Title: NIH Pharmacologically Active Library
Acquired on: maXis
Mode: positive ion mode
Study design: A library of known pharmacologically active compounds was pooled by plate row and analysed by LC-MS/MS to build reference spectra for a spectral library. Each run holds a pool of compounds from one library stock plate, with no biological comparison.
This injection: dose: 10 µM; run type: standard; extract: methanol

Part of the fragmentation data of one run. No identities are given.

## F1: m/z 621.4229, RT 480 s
        mz     I(rel)
=====================
   621.416       1000
   619.435        317
   488.318        213
   222.127        190
   336.824        178
   217.152        175
   450.285        168
   482.351        168
   549.282        165
   617.448        159
   619.379        159
   285.821        156
   566.388        156
   282.192        152
   162.146        143
   250.180        143
   273.158        143
   332.226        136
   340.352        136
   570.858        136
   276.874        133
   562.322        133
   619.530        133
   197.977        130
   226.950        127
   491.817        127
   575.547        127
   576.660        127

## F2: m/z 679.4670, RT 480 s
        mz     I(rel)
=====================
   679.460       1000
   677.467        621
   677.449        500
   623.648        307
   670.429        307
   676.938        301
   415.273        289
   107.969        283
   225.145        277
   265.966        277
   585.377        277
   630.036        277
   197.971        271
   175.034        265
   551.327        265
   325.219        259
   584.400        259
   177.117        253
   185.974        253
   192.949        253
   435.858        253
   656.368        253
   117.092        247
   226.944        247
   429.098        247
   474.337        247
   547.325        247
   552.332        247

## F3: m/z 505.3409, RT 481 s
        mz     I(rel)
=====================
   505.334       1000
   503.349        444
   347.175        438
   171.114        386
   135.122        322
   235.049        281
   223.134        275
   459.296        269
   382.137        263
   251.147        251
   336.240        251
   476.811        251
   502.409        246
   503.307        246
   129.989        240
   189.144        234
   311.147        234
   116.108        228
   258.867        228
   387.144        228
   338.199        222
   356.221        222
   466.326        222
   322.050        216
   443.310        216
   483.318        216
   188.040        211
   236.055        211

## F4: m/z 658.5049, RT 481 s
        mz     I(rel)
=====================
   225.074       1000
   601.448        515
   658.503        507
   549.336        413
   161.060        324
   207.066        312
   189.055        297
   489.317        290
   377.198        285
   243.085        280
   488.311        237
   226.080        234
   602.447        222
   490.323        217
   133.064        215
   151.076        200
   546.371        191
   305.174        181
   544.361        172
   219.038        162
   656.412        147
   165.179        145
   656.489        145
   103.893        128
   108.089        126
   363.041        126
   447.304        123
   655.408        121

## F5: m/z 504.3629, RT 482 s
        mz     I(rel)
=====================
   291.113       1000
   235.051        964
   347.178        879
   483.304        496
   348.178        489
   232.100        433
   124.081        362
   292.114        362
   465.306        354
   502.380        340
   225.047        326
   420.301        319
   501.339        312
   147.002        305
   166.941        305
    94.866        298
   221.114        298
   230.937        298
   185.055        291
   245.842        291
   428.938        291
   236.060        284
   237.062        284
   269.872        284
   430.282        284
   463.297        284
   182.154        277
   184.890        277

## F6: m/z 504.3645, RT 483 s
        mz     I(rel)
=====================
   235.053       1000
   377.183        590
   347.175        546
   348.178        491
   321.128        435
   122.909        391
   145.959        391
   501.367        391
   502.440        354
   445.316        342
   502.388        342
   147.116        329
   502.339        317
   393.321        311
   311.712        292
   317.144        292
   121.104        286
   280.850        280
   166.892        273
   252.882        273
   502.704        273
   291.110        267
   486.372        267
   136.988        255
   154.007        255
   484.294        255
   249.130        248
   466.327        248

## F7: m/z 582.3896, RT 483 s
        mz     I(rel)
=====================
   122.097       1000
   124.087        577
   123.096        336
   582.393        283
   579.415        122
    66.939        120
   125.091        116
   249.130        111
   305.207        111
   514.341        109
   521.402        109
   145.126        107
   132.986        102
   108.074        100
   253.883        100
   298.310        100
   580.418        100
   223.929         96
   511.258         96
   103.033         94
   106.067         91
   107.072         91
   334.068         91
   578.847         91
   101.094         89
   556.607         87
   235.044         85

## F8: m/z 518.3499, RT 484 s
        mz     I(rel)
=====================
   481.283       1000
   347.176        239
   235.055        235
   291.113        156
   236.058        111
   403.239        111
   482.292         79
   348.190         76
   129.989         71
   516.287         70
   313.084         62
   469.107         58
   515.390         57
   419.257         56
   473.311         56
    95.048         54
   215.136         54
   102.928         53
   500.319         52
   365.202         50
   292.120         48
   516.377         48
   337.855         46
   495.319         46
   499.304         46
   184.883         45
   471.369         44
   480.661         44

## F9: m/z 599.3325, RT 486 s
        mz     I(rel)
=====================
   599.324       1000
   464.918        124
   136.120        114
   285.838        112
   109.074        110
   205.005        110
   358.365        110
   439.297        110
   147.118        108
   207.957        108
   298.788        108
   227.214         99
   344.830         99
   296.100         97
   426.078         97
   452.260         95
   302.245         91
   412.179         91
   518.797         91
   169.051         89
   308.215         89
   583.770         89
   432.213         87
   182.888         85
   215.165         85
   347.214         85
   203.169         83
   160.070         81

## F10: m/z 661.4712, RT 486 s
        mz     I(rel)
=====================
   225.078       1000
   658.500        778
   661.463        698
   659.501        613
   207.066        382
   161.064        377
   489.316        354
   189.062        335
   605.365        316
   377.194        307
   549.336        307
   602.446        307
   370.044        302
   537.300        283
   658.910        264
   151.072        250
   417.267        250
   519.245        236
   449.374        231
   289.748        226
   434.246        222
   346.784        217
   414.280        217
   490.353        217
   601.446        217
   142.967        212
   265.073        212
   359.172        212

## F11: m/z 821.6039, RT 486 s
        mz     I(rel)
=====================
   821.594       1000
   184.896        181
   668.926        128
   765.500        128
   164.098        113
   285.001        111
   783.261        109
   451.295        105
   817.527        105
   210.918        101
   344.993         99
   175.042         95
   575.719         95
   157.102         90
   248.106         90
   379.926         90
   491.296         88
   621.776         88
   801.637         88
   819.587         88
   458.985         86
   475.292         86
   219.177         84
   226.954         84
   819.150         84
   101.060         82
   379.178         82
   387.242         82

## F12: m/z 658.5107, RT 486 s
        mz     I(rel)
=====================
   546.375       1000
   225.075        798
   489.322        731
   265.061        654
   377.202        615
   207.065        596
   641.917        509
   133.065        500
   179.072        500
   284.212        500
   293.248        500
   138.990        490
   416.251        481
   656.914        471
   385.173        461
   284.161        452
   544.361        452
   226.080        442
   243.081        442
   459.249        433
   530.586        433
   184.889        423
   401.183        423
   435.430        423
   455.431        423
   309.989        413
   656.430        413
   197.082        404

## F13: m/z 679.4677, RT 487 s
        mz     I(rel)
=====================
   679.469       1000
   677.479        230
   339.309        219
   285.827        204
   626.420        204
   167.146        190
   539.336        190
   351.220        186
   623.405        186
   676.824        175
   177.157        171
   593.514        167
   621.414        167
   209.026        164
   235.059        164
   311.315        164
   535.244        164
   677.104        156
   631.461        152
   676.415        152
   252.879        149
   324.986        149
   609.505        149
   148.122        145
   199.096        145
   413.272        145
   677.938        145
   564.361        138

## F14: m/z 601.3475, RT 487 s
        mz     I(rel)
=====================
   601.341       1000
   599.312         91
   599.508         59
   355.234         47
   311.280         46
   312.317         46
   506.746         46
   320.043         45
   414.381         45
   436.352         45
   599.443         45
   117.092         44
   162.088         44
   371.934         44
   448.948         44
   456.120         44
   513.290         44
   123.116         43
   288.222         43
   598.860         43
   185.893         42
   309.118         42
   480.265         42
   598.388         42
   163.146         41
   446.257         41
   262.179         40
   432.784         40

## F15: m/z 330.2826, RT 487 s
        mz     I(rel)
=====================
   314.248       1000
   330.283        914
   240.265        361
    91.057        262
   186.094        221
    87.075        193
   300.220        188
   191.994        184
   256.254        184
   124.061        180
   293.214        180
   184.112        176
   186.015        176
   246.801        176
   136.121        172
   104.092        168
   216.129        168
   273.211        168
   299.211        168
   187.119        164
   107.084        160
   167.803        160
   211.132        160
   287.233        160
   239.098        143
   147.077        139
   158.094        139
   316.244        135

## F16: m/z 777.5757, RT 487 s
        mz     I(rel)
=====================
   777.568       1000
   513.010        122
   442.318        121
   737.809        110
   189.120         96
   135.004         89
   466.787         89
   233.168         83
   228.190         82
   455.325         82
   591.857         82
    53.969         80
   391.815         80
   143.067         73
   260.888         73
   361.083         73
   441.360         73
   538.851         73
   668.452         73
   718.454         73
   719.505         71
   259.114         69
   280.230         69
   775.498         69
   218.918         67
   223.051         67
   307.838         67
   117.088         66

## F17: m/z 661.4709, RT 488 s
        mz     I(rel)
=====================
   658.487       1000
   661.466        885
   225.075        675
   207.069        564
   547.394        358
   325.097        354
   243.090        346
   659.490        342
   135.080        333
   151.082        329
   659.421        329
   489.333        321
   495.261        255
   189.053        243
   419.331        230
   601.446        230
   603.465        226
   194.159        222
   550.347        222
   137.063        218
   226.075        218
   549.341        218
   546.390        214
   161.059        210
   244.094        210
   490.335        210
   297.273        206
   251.040        202

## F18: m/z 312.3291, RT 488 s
        mz     I(rel)
=====================
   312.325       1000
   310.206        374
   171.107        329
   212.102        329
   102.089        323
   225.047        316
   264.126        310
   144.075        303
   150.090        303
   242.164        303
   173.014        290
   184.104        290
   268.308        277
   116.108        271
   175.092        271
   192.769        271
   299.094        258
   121.102        252
   188.103        252
   294.230        252
   252.183        245
   142.073        239
   212.131        239
   238.136        239
   310.253        232
    98.990        226
   235.072        226
   223.122        219

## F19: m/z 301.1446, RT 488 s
        mz     I(rel)
=====================
   212.236       1000
   185.120        923
   240.171        521
   170.036        487
   143.906        470
   224.069        436
   269.104        419
   284.108        419
   224.142        402
   197.126        393
   226.162        393
   257.102        393
    91.057        385
   242.195        385
   299.213        376
   229.135        367
   173.106        350
   212.145        350
   132.076        342
   173.135        325
   186.091        308
   198.134        308
   245.122        308
   185.083        299
   298.107        299
   298.252        282
   299.339        265
   229.904        256

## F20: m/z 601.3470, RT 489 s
        mz     I(rel)
=====================
   601.340       1000
    98.985        212
   599.450        168
   599.320        149
    83.043        122
   304.131        109
   419.339        107
   539.466        107
   535.563        103
   251.078         97
   108.089         95
   323.248         95
   476.421         95
   162.020         92
   295.991         92
   518.126         92
   598.422         92
   554.374         90
   363.250         88
   395.187         88
   402.253         88
   412.201         88
   599.373         86
   197.971         84
   281.163         84
   225.116         82
   239.151         82
   248.129         82

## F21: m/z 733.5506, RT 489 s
        mz     I(rel)
=====================
   732.036       1000
   524.611        963
   265.963        907
   379.418        852
   454.969        852
   115.075        833
   369.352        833
   494.792        833
   596.680        833
   394.321        796
   101.059        759
   705.190        759
   227.902        741
   633.384        741
   659.739        741
   117.110        722
   278.792        722
   320.167        722
   604.416        722
   680.475        722
   175.134        703
   333.777        703
   621.400        703
   621.836        703
   729.991        703
   226.159        685
   475.305        685
   555.378        685

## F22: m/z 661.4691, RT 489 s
        mz     I(rel)
=====================
   661.464       1000
   225.076        847
   658.501        607
   549.347        448
   377.192        351
   547.388        247
   601.451        240
   659.483        236
   546.369        226
   659.355        194
   180.070        191
   226.076        177
   524.251        177
   659.069        177
   328.082        170
   356.202        170
   461.325        167
   161.050        160
   181.084        160
   323.144        160
   324.326        160
   326.340        160
   333.203        160
   429.268        156
   659.728        156
   166.055        153
   158.878        149
   322.054        149

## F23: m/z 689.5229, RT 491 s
        mz     I(rel)
=====================
   689.519       1000
   136.119         85
   150.049         82
   339.041         72
   127.032         70
   232.140         68
   326.959         68
   605.351         68
   614.755         68
    99.080         67
   109.102         65
   367.343         65
   210.049         62
   285.996         62
   637.613         62
   686.963         62
   202.121         61
   281.057         61
   687.424         61
   123.119         60
   431.096         60
   355.064         58
   525.351         58
   185.180         57
   284.823         57
   627.507         57
   635.420         57
   352.878         55

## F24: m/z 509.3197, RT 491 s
        mz     I(rel)
=====================
   509.315       1000
   507.300        201
   256.283        160
   449.302        131
   176.110        129
   226.288        129
   246.120        126
   376.312        124
   125.139        121
   251.129        121
   361.783        119
   488.812        112
   507.341        112
   330.810        109
   206.888        107
   223.066        107
   491.473        107
   506.365        102
   215.089         99
   507.620         99
   344.786         97
   319.804         92
   379.771         90
   160.004         87
   407.169         87
   469.414         87
   276.875         85
   485.359         85

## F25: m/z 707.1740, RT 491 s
        mz     I(rel)
=====================
   707.166       1000
   357.075        299
   341.024        248
   223.061        203
   226.944        187
   493.651        171
   285.004        160
   336.817        157
   281.058        155
   155.068        152
   250.145        149
   553.367        149
   705.571        149
   503.275        147
   702.023        147
   464.524        141
   275.208        139
   360.031        139
   386.245        139
   661.437        139
   157.107        136
   695.447        136
   209.043        131
   355.095        131
   367.305        128
   541.831        128
   138.901        125
   703.543        125

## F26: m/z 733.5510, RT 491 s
        mz     I(rel)
=====================
   733.543       1000
   107.969        378
   398.303        281
   730.486        230
   115.075        226
   516.357        221
   236.160        217
   731.143        212
   158.871        207
   248.144        203
   431.767        203
   711.483        203
   228.175        198
   158.968        194
   159.140        194
   591.533        194
   508.028        189
   694.728        189
   226.950        184
   270.118        184
   383.223        184
   433.439        184
   446.728        184
   470.100        184
   730.008        184
   393.278        180
   164.905        175
   731.493        175

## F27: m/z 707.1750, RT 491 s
        mz     I(rel)
=====================
   707.166       1000
   356.056        231
   223.063        179
   541.319        111
   225.044        108
   285.005        101
   705.514         98
   281.090         93
   458.265         81
   237.940         78
   705.587         76
   161.099         71
   661.460         71
   705.434         71
   195.125         70
   216.144         70
   648.743         70
   224.071         68
   416.804         68
   473.658         68
   544.643         68
   223.084         67
   669.475         67
   285.051         66
   307.109         66
   471.335         66
   113.024         64
   121.106         64

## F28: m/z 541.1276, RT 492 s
        mz     I(rel)
=====================
   539.351       1000
   477.060        851
   140.114        835
   177.112        716
   190.129        702
   497.390        687
   150.050        657
   226.201        657
   408.178        657
   538.310        642
   219.921        627
   254.886        627
   282.059        627
   121.100        612
   406.327        612
   488.812        597
   497.435        597
   398.211        582
   457.320        582
   539.444        582
   125.025        567
   538.427        567
   411.232        552
   132.988        537
   462.202        537
   509.240        537
   539.208        537
   194.170        522

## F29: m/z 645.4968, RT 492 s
        mz     I(rel)
=====================
   645.487       1000
   147.116        126
   128.866         89
   214.112         89
   603.400         79
   123.110         73
   364.245         71
   371.137         70
   422.238         70
   545.391         70
   193.117         68
   149.114         65
   389.750         65
   309.184         64
   350.110         64
   464.288         64
   643.452         64
   184.910         62
   282.858         61
   155.187         58
   633.299         56
   389.211         55
   602.446         55
   643.785         55
   451.524         53
   466.366         52
   442.783         51
   490.574         51

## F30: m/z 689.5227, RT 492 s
        mz     I(rel)
=====================
   689.516       1000
   184.888        268
   535.333        251
   426.835        190
   687.210        186
   175.954        180
   209.112        180
   283.046        169
   221.094        166
   224.081        163
   253.139        159
   267.003        153
   302.135        149
   351.340        149
   390.013        149
   129.987        142
   251.006        142
   361.893        142
   609.609        142
   158.956        139
   225.041        139
   284.816        139
   241.085        136
   244.829        136
   277.896        136
   293.190        136
   350.792        136
   374.299        132

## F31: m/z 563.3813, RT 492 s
        mz     I(rel)
=====================
   563.378       1000
   561.393        427
   175.147        321
   560.369        285
   449.294        201
   291.886        179
   120.081        175
   308.135        175
   418.305        175
   226.952        164
   331.201        164
   209.121        161
   363.326        161
   173.081        157
   433.779        157
   558.403        157
   525.414        150
   454.842        146
   302.173        142
   381.698        142
   207.880        139
   226.969        139
   321.190        139
   449.357        139
   296.026        135
   503.713        135
   212.169        131
   247.142        131

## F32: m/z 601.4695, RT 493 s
        mz     I(rel)
=====================
   601.464       1000
   599.453         89
   549.348         76
   142.156         69
   117.090         66
   439.414         65
   580.534         64
   328.166         62
   184.882         59
   245.075         58
   461.184         58
   599.899         58
   389.250         57
   598.573         57
   235.826         55
   453.255         55
   346.777         54
   598.787         54
   243.141         53
   599.581         53
   517.357         51
   166.168         50
   357.127         47
   213.158         44
   341.372         44
   462.351         44
   122.098         43
   259.861         42

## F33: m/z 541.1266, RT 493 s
        mz     I(rel)
=====================
   541.128       1000
   539.354        389
   186.896        290
   124.086        284
   454.290        253
   147.072        247
   315.159        247
   317.864        247
   257.227        237
   265.966        237
   268.116        237
   360.033        232
   283.035        226
    71.903        221
   363.975        221
   371.152        221
   399.240        216
   135.006        211
   152.042        211
   215.185        211
   304.985        211
   538.478        211
   331.284        205
   490.785        205
   270.979        195
   200.108        189
   497.385        189
   297.290        184

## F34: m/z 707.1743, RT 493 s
        mz     I(rel)
=====================
   541.331       1000
   301.056        705
   107.074        621
   188.128        621
   246.176        621
   307.116        621
   434.198        621
   125.023        610
   107.969        600
   608.415        589
   605.380        579
   448.353        558
   182.062        547
   707.168        537
   164.862        516
   184.888        516
   197.977        516
   295.160        516
   345.237        516
   267.012        505
   300.145        495
   705.472        484
   380.788        474
   157.112        463
   435.289        463
   437.884        463
   619.986        463
   669.405        463

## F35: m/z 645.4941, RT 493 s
        mz     I(rel)
=====================
   645.493       1000
   643.922        250
   129.993        218
   165.166        173
   643.644        167
   107.967        154
   643.883        154
   244.854        151
    90.974        147
   378.903        147
   553.021        147
   589.429        147
   291.883        144
   479.255        144
   642.463        141
   591.389        138
   641.948        135
   264.197        131
   507.302        131
   278.164        128
   373.229        128
   539.041        128
   179.102        125
   372.176        119
   277.203        115
   439.218        115
   277.849        112
   379.240        112

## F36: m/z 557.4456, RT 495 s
        mz     I(rel)
=====================
   204.188       1000
   225.032        839
   466.378        790
   129.986        742
   353.233        726
   283.055        710
   469.180        710
   325.783        694
   419.746        694
   555.483        677
   257.131        662
   389.301        645
   555.335        645
   553.568        629
   250.148        613
   338.331        597
   205.890        581
   169.074        565
   316.240        549
   538.542        549
   215.098        533
   284.813        533
   458.367        533
   518.747        533
   380.337        516
   554.838        500
   555.404        500
   546.371        484

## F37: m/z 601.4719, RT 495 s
        mz     I(rel)
=====================
   328.169       1000
   599.386        489
   220.999        410
   158.959        403
   329.164        389
   421.199        381
   328.125        367
   599.342        367
   142.158        360
   435.330        360
   525.327        338
   313.863        324
   408.258        324
   243.945        317
   400.255        317
   445.286        317
   149.048        309
   252.872        309
   282.841        309
   275.139        302
   463.361        302
   497.856        302
   598.385        302
   598.512        302
    98.986        295
   262.102        295
   521.216        295
   581.354        295

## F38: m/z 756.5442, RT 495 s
        mz     I(rel)
=====================
   756.539       1000
   320.148        521
   584.398        443
   111.995        349
   472.266        344
   504.329        328
   229.138        312
   259.194        302
   380.729        302
   696.501        286
   226.950        281
   177.091        271
   445.925        266
   182.124        260
   318.183        260
   327.974        260
   145.068        255
   256.132        255
   362.927        255
   501.312        255
   147.043        245
   201.125        245
   210.184        245
   247.154        245
   106.858        240
   180.974        240
   129.985        234
   283.112        234

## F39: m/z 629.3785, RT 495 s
        mz     I(rel)
=====================
   629.370       1000
   467.311        242
   348.179        225
   582.386        208
   626.395        208
   356.074        204
   626.916        200
   215.159        196
   489.146        196
   158.969        192
   219.003        192
   387.744        192
   157.097        188
   554.369        188
   127.027        183
   117.091        179
   539.480        179
   542.934        179
   627.377        179
   429.289        171
   516.352        171
   204.075        167
   227.181        167
   505.904        167
   299.081        162
   225.065        158
   529.344        158
   589.395        158

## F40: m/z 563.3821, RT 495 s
        mz     I(rel)
=====================
   521.320       1000
   561.386        798
   122.098        785
   116.072        631
   167.146        631
   561.376        631
   434.301        607
   505.299        607
   555.185        607
   398.306        595
   226.953        559
   386.366        548
   419.233        535
   524.383        535
   276.938        512
   522.439        512
   421.228        500
   209.118        488
   243.060        488
   521.288        488
   560.497        488
   219.080        464
   424.523        464
   561.403        464
   561.491        464
   182.890        452
   495.288        452
   505.344        452

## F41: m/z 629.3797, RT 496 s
        mz     I(rel)
=====================
   629.372       1000
   211.025        143
   107.971        132
   213.170        114
   409.132        114
   256.031        110
   299.057        105
   627.402        103
   204.063         98
   216.914         98
   569.856         98
   205.105         96
   604.083         94
   124.090         92
   219.062         92
   357.161         92
   626.934         92
   355.335         89
   303.232         87
   133.089         85
   188.846         85
   267.009         85
   582.920         85
   625.246         85
   627.343         85
   627.462         85
   627.572         83
   319.335         76

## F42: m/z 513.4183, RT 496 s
        mz     I(rel)
=====================
   511.470       1000
   208.891        871
   403.731        839
   188.915        822
   384.288        758
   363.812        742
   122.988        710
   494.447        710
   496.485        710
   130.153        694
   408.789        694
   511.421        694
   244.204        661
   257.157        661
   294.811        661
   379.787        661
   133.103        645
   274.799        645
   287.172        629
   162.149        613
   481.718        613
   510.494        613
    80.026        597
   230.152        597
   337.830        581
   462.253        581
   464.309        581
   176.025        565

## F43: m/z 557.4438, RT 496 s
        mz     I(rel)
=====================
   555.366       1000
   144.075        624
   472.329        624
   554.375        624
   184.893        577
   274.176        541
   107.084        529
   487.409        529
   215.034        518
   284.846        506
   287.223        506
   309.212        506
   505.291        506
   555.584        506
   175.153        494
   477.286        494
   266.889        482
   387.403        471
   107.969        459
   209.012        459
   252.882        459
   505.909        459
   554.562        447
   213.100        435
    47.982        423
   273.869        423
   359.199        423
   555.407        423

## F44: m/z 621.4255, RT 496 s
        mz     I(rel)
=====================
   327.079       1000
   342.197        877
   499.412        877
   584.872        846
   430.308        816
   619.468        816
   203.050        800
   400.275        800
   520.535        800
   150.093        785
   110.029        739
   117.097        708
   506.285        708
   243.132        692
   619.896        677
   564.377        662
   129.989        646
   311.295        646
   551.329        646
   340.366        631
   618.446        631
   284.820        615
   575.376        615
   602.309        615
   131.074        600
   255.134        600
   305.222        600
   597.376        600

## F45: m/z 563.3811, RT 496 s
        mz     I(rel)
=====================
   563.380       1000
   561.382        376
   560.382        248
   104.068        217
   557.321        203
   460.146        183
   109.102        179
   134.108        172
   469.785        172
   158.959        162
   175.142        162
   276.832        159
    90.975        148
   235.127        148
   523.418        148
   546.711        148
   274.136        145
   289.704        145
   186.893        141
   523.386        141
   137.061        138
   298.341        138
   501.919        138
   554.763        138
   561.218        138
   147.094        131
   281.287        131
   347.248        131

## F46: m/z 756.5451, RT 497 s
        mz     I(rel)
=====================
   756.542       1000
   752.984        564
   226.950        494
   584.388        365
    72.106        359
   101.077        359
   302.142        359
   697.528        359
   303.232        353
   468.323        353
   472.266        346
   606.380        346
   620.061        346
   417.332        340
   151.138        327
   228.136        327
   532.279        327
   728.492        327
   754.051        327
   134.101        321
   197.046        314
   229.117        301
   317.165        301
   488.372        301
   532.311        301
   202.868        295
   257.131        295
   567.251        295

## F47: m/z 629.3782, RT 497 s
        mz     I(rel)
=====================
   626.403       1000
   592.802        964
   111.043        909
   257.173        909
   178.120        891
   317.243        872
   626.052        854
   627.405        854
   151.077        836
   426.157        836
   151.974        818
   186.901        818
   625.141        818
   356.206        800
   489.437        800
   137.042        782
   213.057        763
   440.449        763
   505.336        763
   626.372        763
   145.957        745
   221.082        727
   287.999        727
   626.650        727
   575.405        709
   307.092        691
   445.215        691
   592.371        691

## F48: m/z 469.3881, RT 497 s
        mz     I(rel)
=====================
   469.383       1000
   467.321        295
   463.362        261
   176.150        235
   240.177        222
   353.286        214
   110.110        201
   280.807        192
   173.959        179
   226.174        179
   284.202        179
   312.279        179
   178.158        175
   415.278        175
   314.820        171
   392.308        171
   241.035        167
   229.147        162
   350.177        162
   171.114        158
   173.086        158
   321.176        158
   366.923        158
   303.177        154
   258.176        150
   457.911        150
   361.276        145
   410.292        145

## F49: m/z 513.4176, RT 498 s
        mz     I(rel)
=====================
   385.217       1000
   306.206        981
   279.145        961
   232.170        941
   511.407        941
   122.095        922
   511.439        902
   129.989        843
   157.077        843
   115.077        824
   210.964        824
   107.965        785
   225.116        785
   477.342        785
   511.376        746
    95.091        726
   119.084        726
   196.027        726
   286.050        726
   496.361        726
   284.813        706
   132.092        687
   265.123        687
   433.100        687
   274.967        667
   463.446        667
   143.853        647
   184.880        647

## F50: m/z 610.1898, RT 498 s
        mz     I(rel)
=====================
   266.999       1000
   285.013        927
   147.064        896
   355.070        671
   149.043        604
   239.095        488
   383.135        488
   357.073        482
   400.988        482
   281.053        476
   301.058        469
   356.070        457
   267.997        445
   495.268        433
   282.041        421
   418.989        421
   283.048        402
   299.060        402
   415.033        372
   168.056        323
   496.258        311
   357.172        305
   439.264        305
   270.959        299
   225.050        293
   300.057        293
   341.016        293
   352.075        293

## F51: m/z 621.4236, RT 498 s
        mz     I(rel)
=====================
   621.417       1000
   495.256        166
   540.702        166
   122.098        163
   344.694        160
   408.226        157
   309.275        154
   619.394        147
   381.305        144
   340.353        141
   377.339        141
   499.065        141
   250.168        138
   327.070        138
   273.162        135
   455.279        129
   618.897        125
   619.444        125
   201.109        122
   354.293        119
   577.421        107
   412.189        103
   517.343        103
   603.438        103
   295.139        100
   321.965        100
   336.167        100
   392.107        100
